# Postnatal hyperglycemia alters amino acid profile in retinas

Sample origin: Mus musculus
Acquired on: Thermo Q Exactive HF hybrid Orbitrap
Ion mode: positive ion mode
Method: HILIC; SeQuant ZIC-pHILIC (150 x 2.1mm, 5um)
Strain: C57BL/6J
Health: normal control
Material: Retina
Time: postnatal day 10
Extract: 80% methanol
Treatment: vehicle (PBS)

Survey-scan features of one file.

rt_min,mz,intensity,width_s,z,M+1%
7.31,319.0542,4.5e4,11,-,-
7.31,154.0837,4.4e4,9,-,-
7.31,261.0428,4.1e4,8,-,-
7.33,85.0290,2.0e5,5,-,-
7.33,107.9672,1.9e5,10,-,-
7.33,121.0960,1.3e5,11,-,-
7.33,293.0736,5.3e4,11,-,-
7.33,291.1580,4.9e4,10,-,-
7.33,210.0789,4.7e4,11,-,-
7.33,255.0947,4.0e4,13,-,-
7.33,192.9440,3.9e4,8,-,-
7.33,148.9932,3.3e4,12,-,-
7.33,133.1327,3.2e4,14,-,-
7.35,121.0487,9.8e4,13,-,-
7.35,86.1117,9.7e4,14,-,-
7.35,291.1607,4.0e4,10,-,-
7.35,461.0252,3.5e4,7,-,-
7.35,103.0636,3.3e4,14,-,-
7.37,138.1156,4.2e5,18,-,-
7.37,241.0791,2.5e5,13,-,-
7.37,121.0478,1.5e5,10,-,-
7.37,209.0916,8.6e4,17,-,-
7.37,181.0393,5.2e4,17,-,-
7.37,198.1232,4.8e4,20,-,-
7.37,140.1252,4.2e4,16,-,-
7.37,102.0478,3.9e4,13,-,-
7.40,376.0472,2.3e5,10,1,10
7.40,243.1699,1.6e5,18,-,-
7.40,186.0869,1.3e5,14,-,-
7.40,122.0692,1.3e5,13,-,-
7.40,350.1915,1.1e5,11,-,-
7.40,168.0766,6.0e4,16,-,-
7.40,290.9792,4.9e4,13,-,-
7.40,343.1893,4.8e4,11,-,-
7.40,78.0668,4.1e4,17,-,-
7.40,309.0415,4.0e4,13,-,-
7.42,133.0990,1.6e5,17,-,-
7.42,139.1490,1.4e5,14,-,-
7.42,180.1453,1.4e5,10,-,-
7.42,644.1287,9.6e4,9,1,30
7.42,370.2332,7.0e4,14,-,-
7.42,141.1231,6.0e4,16,-,-
7.42,320.2426,5.2e4,32,-,-
7.42,128.0708,4.0e4,10,-,-
7.45,509.1601,9.3e4,11,-,-
7.45,413.1409,9.2e4,19,-,-
7.45,359.1030,6.7e4,13,-,-
7.45,204.1706,6.0e4,9,-,-
7.45,157.0606,4.4e4,4,-,-
7.48,198.0870,4.0e5,17,-,-
7.48,119.0354,1.2e5,7,-,-
7.48,162.1121,8.7e4,6,-,-
7.48,308.0468,8.2e4,14,-,-
7.48,132.0190,5.6e4,9,-,-
7.48,146.1650,3.3e4,22,-,-
7.48,75.1004,3.3e4,14,-,-
7.50,76.0763,2.1e5,17,-,-
7.50,203.9659,9.8e4,6,-,-
7.50,329.1197,7.4e4,6,-,-
7.50,261.1443,5.8e4,9,-,-
7.50,402.1875,5.5e4,10,-,-
7.50,576.1282,5.0e4,6,-,-
7.50,174.1276,4.1e4,20,-,-
7.52,172.0797,7.5e4,13,-,-
7.52,76.0399,4.8e4,9,-,-
7.55,388.1346,2.3e5,16,-,-
7.55,200.0485,1.3e5,10,-,-
7.55,203.7696,8.2e4,16,-,-
7.57,233.1128,2.0e5,29,-,-
7.57,203.9115,1.5e5,13,-,-
7.57,136.9872,1.5e5,22,-,-
7.57,204.9317,1.4e5,18,-,-
7.57,136.0638,1.2e5,12,-,-
7.57,204.9265,1.1e5,18,-,-
7.57,203.3233,1.1e5,18,-,-
7.57,461.6222,9.3e4,21,-,-
7.57,203.9223,6.4e4,16,-,-
7.60,126.0551,1.3e5,11,-,-
7.60,130.0766,1.3e5,14,-,-
7.60,164.0825,8.6e4,14,-,-
7.60,157.0762,7.8e4,13,-,-
7.60,115.4035,6.5e4,13,-,-
7.62,144.0653,1.1e5,19,-,-
7.62,628.3198,8.8e4,7,-,-
7.62,904.7687,8.6e4,28,-,-
7.62,133.8414,7.6e4,13,-,-
7.62,204.3264,6.2e4,14,-,-
7.62,545.1541,6.1e4,22,-,-
7.62,78.2668,5.8e4,26,-,-
7.64,119.0353,3.9e5,16,-,-
7.64,300.1201,2.6e5,17,-,-
7.64,204.3338,1.6e5,16,-,-
7.64,94.0404,1.4e5,18,-,-
7.64,203.3183,1.4e5,18,-,-
7.64,186.1123,1.2e5,17,-,-
7.64,373.1636,1.1e5,11,-,-
7.64,226.1924,9.9e4,20,-,-
7.64,100.5300,6.7e4,22,-,-
7.64,88.3564,6.4e4,20,-,-
7.64,904.7848,6.2e4,26,-,-
7.64,536.9420,5.8e4,9,-,-
7.64,69.8123,5.8e4,21,-,-
7.64,537.3911,4.7e4,14,-,-
7.67,204.2803,3.1e5,16,-,-
7.67,480.1757,2.0e5,22,-,-
7.67,239.1056,1.4e5,15,-,-
7.67,174.0759,1.1e5,17,-,-
7.67,353.4257,9.7e4,18,-,-
7.67,214.0989,9.2e4,15,-,-
7.67,102.0914,8.8e4,14,-,-
7.67,204.3246,8.7e4,18,-,-
7.67,295.0839,8.6e4,19,-,-
7.67,160.0617,7.0e4,27,-,-
7.67,133.8409,6.2e4,21,-,-
7.67,154.0722,5.9e4,8,-,-
7.67,80.0501,5.5e4,22,-,-
7.67,100.5288,5.4e4,31,-,-
7.69,168.0898,3.0e5,16,-,-
7.69,561.1563,2.3e5,32,-,-
7.69,380.1307,1.6e5,14,-,-
7.69,198.1962,1.5e5,37,-,-
7.69,163.0729,1.5e5,15,-,-
7.69,279.2506,9.5e4,22,-,-
7.69,268.9277,9.3e4,17,-,-
7.69,186.9359,8.4e4,28,-,-
7.69,136.6030,8.1e4,18,-,-
7.69,357.1878,7.8e4,19,-,-
7.69,353.4289,7.0e4,18,-,-
7.69,137.4880,6.5e4,17,-,-
7.69,117.1026,5.9e4,13,-,-
7.69,115.4040,5.7e4,29,-,-
7.71,628.3096,9.7e4,19,-,-
7.71,282.1001,8.9e4,11,-,-
7.71,461.6163,8.6e4,22,-,-
7.71,184.0589,6.0e4,32,-,-
7.73,160.0967,1.7e5,19,-,-
7.73,106.0866,1.2e5,19,-,-
7.73,439.1931,1.1e5,22,-,-
7.73,137.1614,9.0e4,22,-,-
7.73,364.2687,8.2e4,13,-,-
7.73,213.0942,5.5e4,12,-,-
7.73,136.9326,5.3e4,7,-,-
7.76,320.2426,6.5e4,28,-,-
7.76,562.1581,5.5e4,9,-,-
7.76,556.1424,3.6e4,12,-,-
7.78,356.1558,2.2e5,9,-,-
7.78,268.1398,6.1e4,15,-,-
7.78,83.0473,3.7e4,28,-,-
7.80,373.0612,1.9e5,21,-,-
7.80,133.0989,1.3e5,12,-,-
7.80,194.0841,1.0e5,35,-,-
7.80,390.1500,6.7e4,12,-,-
7.80,252.0532,6.3e4,18,-,-
7.82,211.0682,3.9e5,13,-,-
7.82,575.1248,2.7e5,21,1,23
7.82,130.0863,2.4e5,25,-,-
7.82,343.1893,1.4e5,14,-,-
7.82,69.0706,1.3e5,14,-,-
7.82,212.0387,9.6e4,30,-,-
7.82,479.1489,9.0e4,8,-,-
7.82,408.1484,7.8e4,8,-,-
7.82,327.1983,6.9e4,12,-,-
7.82,78.2675,4.5e4,9,-,-
7.85,132.1299,3.6e5,13,-,-
7.85,502.1574,3.1e5,17,1,26
7.85,235.1648,2.1e5,11,-,-
7.85,320.1811,2.0e5,11,-,-
7.85,134.1062,1.5e5,12,-,-
7.85,91.1075,1.3e5,13,-,-
7.85,581.1323,1.0e5,8,-,-
7.85,129.0659,9.9e4,12,-,-
7.85,290.9797,8.3e4,16,-,-
7.85,227.1387,8.3e4,21,-,-
7.85,117.7342,4.9e4,17,-,-
7.85,118.4400,4.6e4,16,-,-
7.85,402.1127,4.4e4,7,-,-
7.85,141.1231,4.2e4,8,-,-
7.85,74.0873,4.1e4,12,-,-
7.85,178.1071,4.0e4,13,-,-
7.87,172.0602,2.2e5,14,-,-
7.87,180.1454,1.3e5,19,-,-
7.87,292.0667,1.1e5,25,-,-
7.87,257.1466,1.1e5,12,-,-
7.87,248.0777,8.8e4,18,-,-
7.87,140.0679,7.9e4,16,-,-
7.87,70.0658,6.2e4,19,-,-
7.87,350.2065,5.6e4,11,-,-
7.89,127.0727,3.3e5,22,-,-
7.89,313.0513,2.1e5,10,-,-
7.89,139.1480,1.8e5,20,-,-
7.89,86.1112,1.1e5,20,-,-
7.89,117.7322,9.2e4,12,-,-
7.89,118.4421,7.8e4,8,-,-
7.89,222.7967,6.7e4,11,-,-
7.89,176.0655,5.8e4,6,-,-
7.89,140.1253,5.3e4,10,-,-
7.89,218.1384,5.3e4,16,-,-
7.91,201.0866,1.4e5,15,-,-
7.91,88.0910,1.3e5,17,-,-
7.91,427.1080,7.1e4,10,-,-
7.91,191.1637,5.5e4,12,-,-
7.91,153.0706,4.9e4,7,-,-
7.91,461.6180,3.9e4,15,-,-
7.91,189.1335,3.3e4,8,-,-
7.94,137.0178,1.8e5,20,-,-
7.94,88.0617,9.5e4,9,-,-
7.94,291.1604,7.1e4,10,-,-
7.94,517.1416,5.5e4,8,-,-
7.94,213.0936,4.9e4,12,-,-
7.94,376.1012,4.5e4,19,-,-
7.94,339.3447,4.4e4,34,-,-
7.94,190.0751,4.3e4,22,-,-
7.94,332.1634,3.7e4,27,-,-
7.94,83.0748,3.4e4,27,-,-
7.96,418.1386,3.5e5,13,1,19
7.96,194.0219,2.3e5,20,-,-
7.96,495.1596,1.0e5,14,-,-
7.96,212.1516,8.5e4,26,-,-
7.96,424.1523,7.4e4,12,-,-
7.96,192.0240,5.3e4,13,-,-
7.99,175.0712,1.1e5,16,-,-
7.99,278.6123,9.1e4,18,-,-
7.99,339.0584,7.5e4,16,-,-
7.99,338.1375,6.6e4,8,-,-
7.99,500.7513,4.5e4,11,-,-
7.99,361.0402,3.8e4,11,-,-
7.99,327.0077,3.5e4,54,-,-
8.02,203.1388,3.9e5,16,-,-
8.02,205.0820,2.5e5,9,-,-
8.02,129.1023,1.7e5,20,-,-
8.02,133.0038,1.4e5,17,-,-
8.02,361.1456,1.4e5,17,1,15
8.02,148.0428,1.2e5,7,-,-
8.02,157.0762,1.0e5,12,-,-
8.02,227.0636,9.4e4,15,-,-
8.02,139.0202,4.0e4,12,-,-
8.02,475.1324,3.6e4,20,-,-
8.02,138.0192,3.4e4,15,-,-
8.02,417.1882,3.3e4,17,-,-
8.04,205.0431,3.2e5,15,-,-
8.04,156.0364,2.7e5,17,-,-
8.04,151.0554,2.2e5,16,-,-
8.04,87.0270,2.0e5,16,-,-
8.04,155.0749,1.8e5,15,-,-
8.04,134.0312,9.1e4,13,-,-
8.04,172.0401,8.9e4,16,-,-
8.04,166.0532,8.7e4,7,-,-
8.04,157.0784,8.0e4,16,-,-
8.04,219.0761,7.7e4,7,-,-
8.04,130.0652,6.7e4,20,-,-
8.04,146.0270,5.9e4,12,-,-
8.04,200.0358,4.6e4,20,-,-
8.04,471.2057,4.5e4,11,-,-
8.04,376.1297,3.9e4,12,-,-
8.04,420.0936,3.9e4,17,-,-
8.04,206.1530,3.9e4,19,-,-
8.04,117.0575,3.6e4,16,-,-
8.04,113.0711,3.5e4,30,-,-
8.04,354.1323,3.2e4,9,-,-
8.04,88.0399,3.2e4,12,-,-
8.07,243.0527,3.3e5,17,1,17
8.07,118.0656,3.3e5,16,1,9
8.07,156.1069,2.9e5,15,-,-
8.07,431.1688,1.9e5,13,-,-
8.07,188.0228,1.3e5,17,-,-
8.07,253.0062,6.7e4,20,-,-
8.07,228.0352,5.8e4,16,-,-
8.07,121.0399,5.7e4,13,-,-
8.07,142.0650,5.4e4,17,-,-
8.07,91.0548,4.7e4,17,-,-
8.07,189.0674,4.3e4,11,-,-
8.07,138.0777,4.0e4,17,-,-
8.07,143.0340,3.8e4,9,-,-
8.07,105.0009,3.5e4,15,-,-
8.07,149.5509,3.4e4,13,-,-
8.07,204.9910,3.2e4,14,-,-
8.10,144.0808,4.0e5,16,1,10
8.10,132.0809,3.0e5,10,-,-
8.10,176.1280,2.3e5,16,-,-
8.10,206.0944,2.1e5,17,1,11
8.10,416.1846,1.8e5,19,-,-
8.10,107.0658,1.7e5,16,-,-
8.10,149.9585,1.5e5,11,-,-
8.10,170.0599,1.5e5,16,-,-
8.10,133.0047,1.2e5,10,-,-
8.10,218.1134,7.8e4,14,-,-
8.10,222.7961,6.8e4,7,-,-
8.10,143.0729,6.3e4,20,-,-
8.10,191.0844,6.1e4,15,-,-
8.10,104.0725,4.3e4,10,-,-
8.10,161.0919,4.1e4,22,-,-
8.10,257.1240,3.9e4,14,-,-
8.10,876.7211,3.7e4,11,-,-
8.10,105.0373,3.6e4,10,-,-
8.10,138.0783,3.5e4,11,-,-
8.10,174.1123,3.5e4,20,-,-
8.10,108.0604,3.4e4,12,-,-
8.10,388.1896,3.3e4,10,-,-
8.10,453.1507,3.2e4,11,-,-
8.10,246.1235,3.2e4,14,-,-
8.12,157.0713,1.8e5,13,-,-
8.12,140.0442,1.0e5,16,-,-
8.12,212.0398,9.6e4,23,-,-
8.12,354.1478,8.3e4,12,-,-
8.12,317.1103,5.4e4,8,-,-
8.12,104.0341,4.6e4,15,-,-
8.12,111.0595,4.2e4,14,-,-
8.12,153.0659,3.7e4,13,-,-
8.12,286.0963,3.7e4,13,-,-
8.12,270.0578,3.3e4,12,-,-
8.14,205.1495,3.3e5,20,1,14
8.14,105.0428,9.1e4,34,-,-
8.14,91.0403,7.3e4,15,-,-
8.14,230.0954,5.8e4,30,-,-
8.14,432.1724,4.3e4,13,-,-
8.14,367.1595,3.8e4,14,-,-
8.14,160.0755,3.5e4,17,-,-
8.14,367.1972,3.2e4,22,-,-
8.16,295.1285,2.6e5,15,1,17
8.16,191.0547,2.3e5,15,-,-
8.16,261.1441,2.2e5,17,1,16
8.16,250.0505,1.2e5,23,-,-
8.16,391.1262,1.2e5,9,-,-
8.16,160.1080,1.1e5,14,-,-
8.16,170.9696,1.1e5,16,-,-
8.16,336.0872,9.6e4,11,-,-
8.16,238.0740,8.6e4,20,-,-
8.16,193.0947,8.2e4,23,-,-
8.16,228.0976,7.9e4,12,-,-
8.16,233.9145,7.9e4,37,-,-
8.16,248.0947,6.5e4,17,-,-
8.16,601.3345,5.5e4,26,-,-
8.16,173.0443,4.3e4,8,-,-
8.16,146.0812,3.8e4,21,-,-
8.16,206.0461,3.6e4,12,-,-
8.16,535.1588,3.5e4,14,-,-
8.16,150.1919,3.3e4,10,-,-
8.16,342.1011,3.3e4,9,-,-
8.16,133.0841,3.2e4,11,-,-
8.18,174.1488,3.2e5,26,1,11
8.18,235.9126,8.7e4,29,-,-
8.18,143.0341,5.0e4,8,-,-
8.18,283.1260,5.0e4,15,-,-
8.18,147.9838,3.7e4,60,-,-
8.18,286.9954,3.4e4,12,-,-
8.18,283.0741,3.3e4,19,-,-
8.20,150.0258,3.9e5,8,-,-
8.20,231.0003,1.2e5,15,-,-
8.23,209.0183,3.0e5,15,-,-
8.23,448.1826,1.6e5,11,1,20
8.23,534.1557,1.5e5,15,-,-
8.23,120.0658,1.3e5,15,-,-
8.23,470.1645,8.6e4,10,-,-
8.23,275.1597,5.4e4,18,-,-
8.23,234.0142,3.6e4,9,-,-
8.25,113.0002,3.7e5,14,-,-
8.25,477.1627,2.5e5,22,1,23
8.25,512.1739,1.2e5,18,-,-
8.25,154.0262,8.1e4,14,-,-
8.25,492.1463,6.2e4,15,-,-
8.25,149.1001,3.5e4,16,-,-
8.25,76.0400,3.3e4,29,-,-
8.27,173.0420,1.2e5,15,-,-
8.27,100.0511,7.8e4,14,-,-
8.30,421.1497,3.7e4,18,-,-
8.30,486.9882,3.4e4,7,-,-
8.32,282.0483,2.8e5,19,1,9
8.32,455.1805,1.7e5,22,-,-
8.32,111.0558,1.4e5,17,-,-
8.32,194.0842,6.5e4,13,-,-
8.32,227.1135,5.2e4,19,-,-
8.32,153.0770,4.6e4,15,-,-
8.32,367.1430,4.5e4,17,-,-
8.32,246.1575,3.7e4,17,-,-
8.32,289.0531,3.4e4,15,-,-
8.32,199.0632,3.2e4,14,-,-
8.34,112.0721,2.4e5,11,-,-
8.34,244.1610,2.2e5,11,-,-
8.34,266.1522,4.5e4,13,-,-
8.37,166.0862,3.7e5,16,1,10
8.37,487.3710,5.8e4,10,-,-
8.37,162.9843,5.4e4,53,-,-
8.37,267.0714,5.0e4,16,-,-
8.37,164.9813,3.2e4,55,-,-
8.39,120.1021,3.6e5,13,-,-
8.39,288.0563,3.4e5,14,1,8
8.39,245.0898,2.3e5,18,-,-
8.39,128.9536,2.2e5,18,-,-
8.39,194.0480,1.8e5,26,-,-
8.39,192.0500,1.3e5,47,-,-
8.39,348.0661,1.1e5,18,-,-
8.39,152.0896,8.3e4,8,-,-
8.39,94.0406,7.6e4,15,-,-
8.39,372.0386,4.8e4,12,-,-
8.39,197.0044,3.5e4,15,-,-
8.41,113.0479,1.9e5,17,-,-
8.41,152.0225,1.8e5,4,-,-
8.41,279.1586,4.0e4,66,-,-
8.44,244.0246,2.1e5,13,1,11
8.44,244.1630,1.5e5,10,-,-
